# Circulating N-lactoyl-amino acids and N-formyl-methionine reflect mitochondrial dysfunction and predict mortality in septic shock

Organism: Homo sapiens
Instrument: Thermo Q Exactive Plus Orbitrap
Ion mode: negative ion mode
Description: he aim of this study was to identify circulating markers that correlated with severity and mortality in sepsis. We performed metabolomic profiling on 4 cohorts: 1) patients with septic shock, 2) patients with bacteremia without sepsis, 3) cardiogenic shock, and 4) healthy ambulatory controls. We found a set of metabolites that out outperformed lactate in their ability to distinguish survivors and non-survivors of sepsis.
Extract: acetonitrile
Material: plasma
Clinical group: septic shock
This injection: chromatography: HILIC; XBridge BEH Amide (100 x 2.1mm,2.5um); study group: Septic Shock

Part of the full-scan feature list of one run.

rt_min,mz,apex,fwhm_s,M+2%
3.33,381.119,2.4e5,15,-
3.33,401.146,2.4e5,16,-
3.33,327.100,2.2e5,20,-
3.33,158.939,1.9e5,13,-
3.33,756.264,1.7e5,14,-
3.33,267.992,1.3e5,8,-
3.33,313.120,1.2e5,12,-
3.33,194.015,1.2e5,13,-
3.33,172.098,1.2e5,12,-
3.33,202.032,1.1e5,7,-
3.33,271.041,1.0e5,14,-
3.33,167.002,1.0e5,20,-
3.33,343.995,9.2e4,16,-
3.33,442.133,8.8e4,13,-
3.33,255.064,8.6e4,7,-
3.33,386.128,8.3e4,13,-
3.33,328.757,7.9e4,8,-
3.33,385.403,7.7e4,10,-
3.33,250.982,7.6e4,11,-
3.33,445.208,6.5e4,9,-
3.33,178.034,6.4e4,17,-
3.33,158.847,5.8e4,15,-
3.33,282.778,5.8e4,6,-
3.34,211.049,1.1e6,9,-
3.34,209.034,8.2e5,7,-
3.34,495.297,7.8e5,19,-
3.34,163.040,5.7e5,13,-
3.34,173.057,5.4e5,8,-
3.34,220.971,4.1e5,13,-
3.34,213.046,3.5e5,9,-
3.34,268.801,2.4e5,12,-
3.34,276.978,2.2e5,9,-
3.34,263.122,2.0e5,15,-
3.34,464.053,2.0e5,10,-
3.34,174.964,2.0e5,9,-
3.34,270.798,1.8e5,10,-
3.34,267.035,1.8e5,7,-
3.34,222.968,1.8e5,13,-
3.34,386.065,1.6e5,12,-
3.34,134.037,1.4e5,14,-
3.34,156.012,1.2e5,25,-
3.34,284.775,1.2e5,10,-
3.34,411.106,9.6e4,14,-
3.34,277.096,9.4e4,12,-
3.34,96.290,9.4e4,15,-
3.34,182.032,9.4e4,17,-
3.34,107.050,8.4e4,22,-
3.34,184.005,8.3e4,5,-
3.34,427.127,7.2e4,14,-
3.34,259.130,7.1e4,9,-
3.34,94.030,7.1e4,11,-
3.34,280.938,6.5e4,10,-
3.34,479.229,5.3e4,8,-
3.34,463.234,5.1e4,10,-
3.36,509.276,8.1e5,16,6
3.36,208.935,6.8e5,12,-
3.36,346.092,4.3e5,8,-
3.36,330.919,4.3e5,16,-
3.36,252.942,4.0e5,31,-
3.36,92.035,3.6e5,7,-
3.36,210.932,2.6e5,13,-
3.36,348.089,1.6e5,8,-
3.36,166.835,1.5e5,14,-
3.36,311.077,1.4e5,14,-
3.36,314.906,1.1e5,8,-
3.36,342.078,9.0e4,13,-
3.36,200.986,7.9e4,7,-
3.36,507.260,7.6e4,9,-
3.36,196.048,5.7e4,7,-
3.38,310.116,3.5e5,8,-
3.38,282.052,2.6e5,8,-
3.38,187.019,1.9e5,14,-
3.38,367.055,1.8e5,9,-
3.38,283.073,1.1e5,8,-
3.38,175.072,9.6e4,8,-
3.38,329.923,9.2e4,20,-
3.38,277.089,9.1e4,9,-
3.38,209.934,8.2e4,7,-
3.38,614.212,7.5e4,8,-
3.38,253.942,7.4e4,25,-
3.38,257.925,7.1e4,26,-
3.38,259.921,5.5e4,19,-
3.40,305.099,2.5e5,8,-
3.40,276.055,1.7e5,9,-
3.40,70.265,7.5e4,7,-
3.42,185.022,5.9e5,13,-
3.42,472.083,1.2e5,19,-
3.42,253.019,1.1e5,9,-
3.42,288.084,7.0e4,7,-
3.42,264.070,7.0e4,16,-
3.42,313.908,5.9e4,8,-
3.42,384.083,5.3e4,13,-
3.42,311.912,5.1e4,9,-
3.42,296.100,4.2e4,11,-
3.42,158.119,3.5e4,6,-
3.44,92.035,6.0e5,5,-
3.44,496.300,2.4e5,16,-
3.44,114.031,2.4e5,9,-
3.44,367.104,2.2e5,8,-
3.44,385.029,1.4e5,9,-
